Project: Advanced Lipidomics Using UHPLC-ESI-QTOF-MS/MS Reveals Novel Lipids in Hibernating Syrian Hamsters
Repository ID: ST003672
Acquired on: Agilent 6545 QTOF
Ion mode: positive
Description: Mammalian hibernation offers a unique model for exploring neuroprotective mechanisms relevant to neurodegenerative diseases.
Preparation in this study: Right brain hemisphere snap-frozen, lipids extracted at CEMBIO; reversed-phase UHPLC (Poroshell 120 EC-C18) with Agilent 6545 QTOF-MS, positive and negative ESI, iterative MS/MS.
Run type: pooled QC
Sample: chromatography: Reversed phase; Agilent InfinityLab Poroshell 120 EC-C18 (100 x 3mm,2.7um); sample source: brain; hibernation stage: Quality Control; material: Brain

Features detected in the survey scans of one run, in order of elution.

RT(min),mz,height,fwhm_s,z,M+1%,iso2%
5.98,649.519,1.5e3,7,-,-,-
5.98,517.429,9.6e2,16,-,-,-
5.98,931.530,8.0e2,6,1,52,-
6.00,678.506,2.1e3,7,1,45,-
6.02,1091.444,2.4e3,6,1,53,-
6.02,917.585,1.3e3,7,1,76,-
6.02,792.553,1.1e3,35,-,-,-
6.02,1011.494,9.6e2,6,1,62,-
6.02,671.514,8.3e2,9,-,-,-
6.03,876.559,6.9e3,6,1,46,-
6.03,623.504,3.5e3,8,1,51,-
6.03,985.499,2.5e3,6,1,50,21
6.03,945.485,1.7e3,6,1,51,-
6.03,853.569,1.4e3,5,1,47,-
6.03,774.544,1.3e3,18,1,67,-
6.03,793.553,1.2e3,8,1,39,-
6.03,925.478,1.1e3,6,1,62,-
6.03,839.481,1.1e3,6,-,-,-
6.03,639.496,1.0e3,7,-,-,-
6.03,445.379,1.0e3,57,-,-,-
6.03,1001.491,9.4e2,6,1,60,-
6.03,613.558,8.1e2,30,-,-,-
6.03,897.485,8.0e2,5,-,-,-
6.05,812.543,2.7e3,7,1,47,22
6.05,817.498,1.5e3,7,1,49,-
6.05,795.516,1.4e3,6,1,51,-
6.05,178.123,1.1e3,10,-,-,-
6.05,730.593,7.8e2,8,-,-,-
6.07,566.525,3.1e3,6,1,50,-
6.08,549.488,2.2e3,8,1,41,-
6.10,557.450,2.1e3,34,-,-,-
6.10,739.526,8.4e2,5,-,-,-
6.12,776.573,2.7e3,15,1,48,-
6.12,516.426,2.0e3,31,-,-,-
6.12,662.511,1.5e3,8,-,-,-
6.12,820.605,1.4e3,9,1,66,-
6.12,778.540,1.2e3,8,1,67,-
6.15,929.512,8.5e3,7,1,56,19
6.15,701.559,8.1e3,7,1,44,12
6.15,902.574,6.3e3,7,1,47,17
6.15,804.609,1.5e3,10,1,55,-
6.15,1251.837,1.4e3,6,1,82,-
6.15,1117.459,1.3e3,7,1,72,-
6.15,971.501,1.0e3,7,1,61,-
6.15,951.493,1.0e3,9,1,53,-
6.15,573.463,9.8e2,164,-,-,-
6.17,605.455,6.9e3,21,1,35,14
6.17,457.320,2.6e3,9,1,30,-
6.17,649.519,2.5e3,9,1,50,22
6.17,838.558,2.3e3,7,1,44,22
6.17,864.585,2.1e3,6,1,49,36
6.17,1011.513,1.7e3,7,1,66,-
6.17,843.514,1.5e3,7,1,54,-
6.17,415.274,1.4e3,7,1,34,-
6.17,654.523,1.3e3,9,1,55,-
6.17,723.538,1.2e3,8,-,-,-
6.17,821.533,1.1e3,8,1,57,-
6.17,943.601,1.1e3,6,1,47,-
6.17,569.384,1.1e3,21,1,47,-
6.17,558.423,8.2e2,7,-,-,-
6.18,884.543,8.0e3,12,-,-,-
6.18,395.305,6.1e3,8,1,27,-
6.18,409.321,4.5e3,8,1,30,-
6.18,443.305,4.3e3,8,1,29,-
6.18,423.336,3.9e3,8,1,24,-
6.18,704.522,3.8e3,9,1,47,12
6.18,429.289,3.4e3,8,1,26,-
6.18,900.551,3.0e3,5,1,52,-
6.18,906.525,2.5e3,12,-,-,-
6.18,437.354,1.9e3,9,-,-,-
6.18,852.476,1.9e3,13,1,49,-
6.18,1181.751,1.8e3,7,1,72,-
6.18,762.574,1.6e3,5,-,-,-
6.18,826.595,1.2e3,13,1,55,-
6.18,1249.186,1.1e3,5,2,129,-
6.18,900.724,1.0e3,4,-,-,-
6.18,1260.179,9.6e2,4,2,145,-
6.18,802.595,7.7e2,24,1,58,-
6.20,1546.882,8.6e3,6,1,88,35
6.20,1590.844,1.9e3,6,1,94,48
6.20,900.892,1.8e3,7,2,93,-
6.20,691.561,1.6e3,6,1,54,-
6.20,366.139,1.3e3,6,-,-,-
6.20,928.506,1.1e3,16,-,-,-
6.20,842.591,8.7e2,10,-,-,-
6.22,829.569,6.2e3,6,1,53,16
6.22,575.503,4.1e3,12,1,36,-
6.22,830.494,3.4e3,14,1,48,18
6.22,890.601,2.0e3,6,1,67,-
6.22,874.458,1.2e3,14,-,-,-
6.22,750.543,1.2e3,7,1,70,-
6.22,889.900,1.1e3,7,2,90,-
6.22,807.421,7.8e2,7,-,-,-
6.23,553.389,5.0e3,7,1,39,-
6.23,793.498,4.5e3,7,1,45,14
6.23,788.543,3.9e3,7,1,44,-
6.23,771.516,3.3e3,7,1,48,-
6.23,815.480,1.9e3,7,1,57,-
6.23,733.570,1.3e3,9,1,50,-
6.23,769.499,9.4e2,7,-,-,-
6.27,748.528,1.5e3,9,1,42,-
6.27,734.496,1.3e3,17,-,-,-
6.27,832.549,1.1e3,6,-,-,-
6.27,810.559,8.1e2,8,-,-,-
6.28,862.606,1.4e3,14,1,67,-
6.28,982.475,9.6e2,18,1,46,-
6.28,736.492,8.8e2,5,-,-,-
6.30,894.577,1.4e3,7,1,54,-
6.30,776.563,1.3e3,7,-,-,-
6.30,826.536,8.5e2,13,1,48,-
6.32,858.505,5.6e3,6,1,54,17
6.32,856.510,4.8e3,14,1,56,-
6.32,878.491,2.9e3,15,1,53,100
6.32,383.331,2.7e3,7,1,24,-
6.32,564.429,2.4e3,24,1,37,-
6.32,900.472,1.6e3,14,1,44,-
6.33,446.372,1.0e3,15,-,-,-
6.35,754.537,1.8e3,8,1,58,-
6.37,912.622,4.5e3,6,1,59,21
6.37,814.558,3.1e3,7,1,59,21
6.37,717.577,2.0e3,7,1,39,-
6.37,950.517,9.8e2,6,-,-,-
6.37,788.586,8.7e2,5,-,-,-
6.38,726.588,9.0e3,6,1,47,-
6.38,784.511,8.6e3,15,1,49,-
6.38,625.519,7.6e3,8,1,47,-
6.38,766.580,6.1e3,6,1,55,13
6.38,868.519,4.3e3,6,1,50,17
6.38,819.514,3.1e3,7,1,58,18
6.38,876.550,2.7e3,6,1,53,-
6.38,797.532,2.5e3,7,1,65,-
6.38,841.496,1.6e3,7,1,53,-
6.38,677.559,9.9e2,7,-,-,-
6.38,691.562,7.7e2,17,-,-,-
6.40,806.493,2.7e3,13,1,51,-
6.40,828.477,1.4e3,15,-,-,-
6.40,699.551,1.2e3,33,-,-,-
6.40,234.185,9.7e2,72,-,-,-
6.42,239.149,3.4e3,306,-,-,-
6.42,850.458,8.3e2,16,1,47,-
6.43,721.585,8.4e3,7,1,39,12
6.43,743.568,1.1e3,8,-,-,-
6.45,762.507,7.9e3,8,1,48,18
6.45,445.369,2.9e3,15,-,-,-
6.47,494.566,3.0e3,23,1,38,-
6.47,866.601,1.0e3,8,1,49,-
6.48,735.497,1.0e3,8,-,-,-
6.50,752.521,5.8e3,7,1,53,14
6.50,757.477,1.3e3,7,1,52,-
6.50,795.513,9.5e2,7,1,69,-
6.50,558.424,9.3e2,74,-,-,-
6.50,773.533,8.1e2,7,-,-,-
6.52,730.538,6.5e3,17,1,48,-
6.52,601.518,3.5e3,9,1,49,17
6.52,689.558,1.8e3,7,1,46,-
6.52,966.482,1.1e3,8,2,96,-
6.52,782.493,9.0e2,22,-,-,-
6.53,657.235,2.5e3,8,1,31,-
6.53,955.491,1.3e3,8,2,100,-
6.53,977.472,1.1e3,7,2,79,-
6.53,688.491,1.0e3,5,1,65,-
6.53,842.589,9.8e2,7,1,49,-
6.53,802.537,8.2e2,18,1,71,-
6.53,1231.763,7.8e2,6,1,82,-
6.55,832.507,2.4e3,21,-,-,-
6.55,760.511,2.2e3,22,-,-,-
6.55,838.606,1.2e3,10,1,56,-
6.55,1209.781,1.1e3,8,1,59,-
6.57,810.527,8.5e3,19,1,51,-
6.57,854.492,1.5e3,16,-,-,-
6.57,876.473,8.4e2,16,1,64,-
6.57,339.289,8.3e2,11,-,-,-
6.58,613.518,3.2e3,7,1,42,-
6.58,895.530,1.3e3,7,1,45,-
6.58,659.516,1.3e3,11,1,47,-
6.58,873.548,1.0e3,7,-,-,-
6.60,719.533,5.1e3,6,1,47,-
6.60,678.507,1.9e3,7,1,44,-
6.60,276.144,1.7e3,384,-,-,-
6.60,698.498,1.4e3,7,1,50,-
6.60,554.442,1.3e3,6,-,-,-
6.60,692.523,1.1e3,7,-,-,-
6.60,549.488,9.1e2,20,-,-,-
6.62,852.525,9.0e3,7,1,51,18
6.62,739.524,5.4e3,6,1,46,18
6.62,170.154,5.4e3,295,1,16,-
6.62,778.538,3.2e3,8,1,50,-
6.62,888.622,3.2e3,6,1,49,18
6.62,934.527,2.2e3,7,1,59,24
6.62,790.551,1.6e3,13,1,49,-
6.62,848.590,1.3e3,6,-,-,-
6.62,1040.471,1.3e3,7,1,57,-
6.62,770.613,1.2e3,8,1,52,-
6.62,131.163,8.2e2,116,-,-,-
6.62,950.519,8.0e2,6,-,-,-
6.63,808.560,8.3e3,8,1,46,-
6.63,819.564,8.0e3,6,1,54,17
6.63,710.593,7.7e3,7,1,48,14
6.63,685.530,2.4e3,7,1,45,18
6.63,566.550,8.5e2,6,-,-,-
6.63,585.523,8.1e2,6,-,-,-
6.63,937.505,8.0e2,6,-,-,-
6.65,717.576,1.2e3,12,-,-,-
6.65,783.493,8.4e2,8,-,-,-
6.67,804.553,6.3e3,8,1,51,-
6.67,600.470,1.7e3,67,-,-,-
6.68,385.346,5.1e3,7,1,40,-
6.68,110.097,2.9e3,227,-,-,-
6.68,385.273,7.9e2,10,-,-,-
6.70,760.495,2.6e3,4,1,52,-
6.70,782.474,1.5e3,5,-,-,-
6.70,826.594,9.9e2,8,1,74,-
6.70,250.143,8.5e2,26,-,-,-
6.72,755.459,1.0e3,6,1,47,-
6.73,838.539,3.1e3,7,1,58,18
6.73,792.553,2.2e3,15,-,-,-
6.73,733.478,2.0e3,7,1,42,-
6.73,711.496,1.7e3,6,1,46,-
6.73,926.573,1.0e3,8,1,52,-
6.75,599.503,1.6e3,6,1,53,-
6.77,874.606,8.7e2,7,1,50,-
6.77,797.532,8.4e2,7,1,57,-
6.77,170.998,7.7e2,28,-,-,-
6.78,611.540,1.6e3,7,1,45,-
6.78,871.568,9.2e2,6,1,57,-
6.78,816.555,7.9e2,8,1,49,-
6.80,855.496,1.0e3,9,-,-,-
6.80,445.376,1.0e3,19,-,-,-
6.82,551.503,4.2e3,7,1,46,-
6.82,718.538,2.1e3,18,-,-,-
6.82,833.512,1.9e3,8,-,-,-
6.82,465.390,1.1e3,10,-,-,-
6.82,702.536,1.0e3,53,1,52,-
6.82,746.613,8.0e2,7,-,-,-
6.83,762.507,3.9e3,7,1,42,-
6.83,822.527,1.7e3,16,1,50,-
6.87,828.550,1.3e3,7,1,64,-
6.87,833.581,1.2e3,9,1,59,-
6.87,327.201,1.1e3,201,-,-,-
6.87,723.586,9.8e2,8,1,54,-
6.87,778.573,8.4e2,6,-,-,-
6.88,754.538,6.3e3,7,1,46,-
6.88,795.564,5.5e3,9,1,58,19
6.88,714.506,1.5e3,9,1,50,-
6.88,759.493,1.3e3,8,-,-,-
6.88,214.253,1.1e3,58,-,-,-
6.88,737.510,1.0e3,9,-,-,-
6.88,754.618,1.0e3,10,1,68,-
6.90,300.202,1.6e3,60,-,-,-
6.90,445.379,8.5e2,15,-,-,-
6.90,575.502,8.5e2,12,-,-,-
6.92,745.549,2.1e3,9,-,-,-
6.92,704.523,1.9e3,9,1,46,-
6.92,818.569,1.5e3,9,1,68,-
6.92,862.624,1.1e3,7,1,65,89
6.92,750.506,1.0e3,8,1,43,-
6.92,116.144,9.6e2,85,-,-,-
6.93,880.584,2.5e3,8,1,75,24
6.93,361.274,1.2e3,9,-,-,-
6.95,468.441,5.3e3,7,1,40,-
6.95,155.154,8.6e2,147,-,-,-
6.97,859.530,5.5e3,9,1,55,15
6.97,856.584,2.5e3,10,1,53,29
6.97,742.539,1.6e3,8,1,52,-
6.97,717.576,9.5e2,10,1,53,-
6.98,881.512,3.3e3,10,1,52,21
7.00,651.535,7.9e3,7,1,52,17
7.00,783.568,4.1e3,11,1,41,12
7.00,933.545,3.8e3,7,1,54,19
7.00,911.564,3.6e3,8,1,55,21
7.00,955.527,1.8e3,8,1,66,26
7.00,928.590,1.8e3,8,1,55,22
7.00,157.170,1.6e3,225,-,-,-
7.00,238.093,1.0e3,409,-,-,-
7.02,768.553,2.7e3,14,1,50,-
7.02,787.529,1.4e3,34,-,-,-
7.03,850.606,1.9e3,8,1,49,-
7.05,764.522,5.2e3,9,1,46,-
7.05,526.293,1.0e3,7,-,-,-
7.07,140.126,1.1e3,249,-,-,-
7.07,226.135,7.8e2,22,-,-,-
7.08,730.619,5.9e3,7,1,46,15
7.08,752.601,2.4e3,7,1,60,-
7.08,854.539,1.7e3,6,1,38,-
7.10,551.503,5.0e3,8,1,40,-
7.10,730.537,3.8e3,19,1,46,-
7.10,745.499,1.3e3,9,-,-,-
7.10,746.508,1.1e3,7,-,-,-
7.10,748.592,9.3e2,7,1,44,-
7.12,644.493,2.8e3,10,1,46,-
7.12,798.526,9.3e2,12,1,61,-
7.12,840.547,8.0e2,6,-,-,-
7.13,510.488,2.6e3,11,1,39,-
7.13,532.470,1.8e3,8,1,44,-
7.13,492.477,1.8e3,12,1,44,-
7.13,907.528,1.5e3,8,1,54,-
7.13,863.563,1.1e3,10,-,-,-
7.13,198.993,1.1e3,57,-,-,-
7.13,586.442,9.1e2,7,-,-,-
7.15,603.534,7.4e3,9,1,51,14
7.15,885.546,2.8e3,9,1,61,-
7.17,762.508,1.1e3,5,-,-,-
7.17,864.562,1.0e3,8,1,49,-
7.18,778.543,1.1e3,6,1,61,-
7.18,570.547,9.1e2,7,-,-,-
7.20,759.565,4.6e3,6,1,46,17
7.20,713.567,2.3e3,14,-,-,-
7.20,1119.475,2.0e3,5,1,70,-
7.20,445.371,1.7e3,10,1,33,-
7.20,777.556,1.6e3,5,-,-,-
7.20,1029.520,1.2e3,4,-,-,-
7.22,914.637,3.5e3,6,1,59,-
7.22,1013.531,3.3e3,7,1,52,17
7.22,793.496,2.3e3,8,1,47,-
7.22,802.606,2.2e3,8,-,-,-
7.22,430.292,2.0e3,15,-,-,-
7.22,973.515,1.9e3,8,1,61,-
7.22,667.527,1.6e3,6,-,-,-
7.22,741.528,1.4e3,11,-,-,-
7.22,953.509,1.3e3,5,1,51,-
7.22,788.593,1.3e3,6,-,-,-
7.22,1039.525,9.6e2,5,-,-,-
7.22,1016.506,9.3e2,4,-,-,-
7.22,774.607,8.6e2,8,-,-,-
7.22,590.598,8.2e2,26,-,-,-
7.23,794.569,7.5e3,8,1,76,-
7.23,761.628,7.1e3,7,1,50,14
7.23,812.543,5.8e3,10,1,47,52
7.23,852.621,2.6e3,6,1,49,-
7.23,672.538,1.9e3,15,-,-,-
7.23,740.557,1.7e3,7,1,68,-
7.23,947.503,9.0e2,4,-,-,-
7.23,564.430,8.8e2,18,-,-,-
7.23,854.603,8.7e2,7,-,-,-
7.23,228.195,8.7e2,40,-,-,-
7.23,583.324,8.4e2,6,-,-,-
7.23,575.503,8.2e2,9,-,-,-
7.23,601.475,7.6e2,66,-,-,-
7.25,744.554,6.2e3,9,1,56,27
7.25,890.637,2.9e3,10,-,-,-
7.25,826.603,1.4e3,9,1,59,-
7.25,531.406,1.4e3,15,-,-,-
7.25,686.555,1.1e3,14,-,-,-
7.25,1360.284,9.0e2,4,2,157,-
7.25,1371.779,8.4e2,5,2,98,-
7.27,457.321,6.8e3,15,1,25,-
7.27,878.601,4.1e3,8,1,59,-
7.27,749.532,4.1e3,7,1,44,18
7.27,925.519,3.1e3,7,1,47,23
7.27,767.562,2.8e3,5,-,-,-
7.27,834.591,2.5e3,6,-,-,-
7.27,823.551,2.1e3,6,1,55,-
7.27,776.579,2.0e3,9,1,52,57
7.27,1334.775,1.2e3,7,2,152,-
7.27,1585.067,1.1e3,6,1,104,48
7.27,427.388,1.1e3,27,-,-,-
7.27,714.572,9.6e2,16,-,-,-
7.27,659.532,8.9e2,7,-,-,-
7.27,169.967,8.4e2,5,-,-,-
7.28,423.336,8.7e3,14,-,-,-
7.28,803.570,7.9e3,8,1,57,20
7.28,651.535,7.7e3,11,1,53,20
7.28,845.530,6.0e3,6,1,47,20
7.28,620.468,5.1e3,6,1,40,15
7.28,840.568,4.2e3,9,1,40,-
7.28,437.352,3.7e3,15,-,-,-
7.28,787.490,2.7e3,6,-,-,-
7.28,184.073,2.0e3,8,-,-,-
7.28,842.531,1.9e3,7,1,61,-
7.28,718.538,1.8e3,11,1,44,-
7.28,383.269,1.2e3,10,-,-,-
7.28,767.498,1.1e3,5,-,-,-
7.28,1324.284,1.1e3,6,2,86,-
7.28,742.535,1.0e3,12,-,-,-
7.28,798.566,9.2e2,6,-,-,-
7.28,1345.767,9.1e2,8,2,164,-
7.28,869.620,8.9e2,10,-,-,-
7.30,429.289,8.8e3,15,-,-,-
7.30,874.498,4.5e3,9,1,46,24
7.30,415.274,2.9e3,15,-,-,-
7.30,740.523,1.9e3,8,-,-,-
7.30,381.316,1.7e3,10,-,-,-
7.30,789.526,1.3e3,4,-,-,-
7.30,748.528,1.2e3,7,-,-,-
7.30,1357.261,1.1e3,8,-,-,-
7.30,1299.779,9.1e2,9,-,-,-
7.30,755.541,8.6e2,7,-,-,-
7.30,1694.557,8.0e2,6,-,-,-
7.32,1672.077,6.8e3,10,1,106,54
7.32,1694.058,3.4e3,9,1,98,58
7.32,385.346,1.7e3,10,1,34,-
7.32,1298.274,1.4e3,10,2,129,-
7.32,916.583,9.1e2,13,-,-,-
7.32,601.517,8.2e2,13,-,-,-
7.32,471.323,7.7e2,11,-,-,-
7.33,742.582,8.0e3,8,1,60,20
7.33,724.571,6.2e3,8,-,-,-
7.33,728.520,5.8e3,11,1,50,-
7.33,383.330,4.4e3,10,1,30,-
7.33,544.457,2.2e3,21,1,45,-
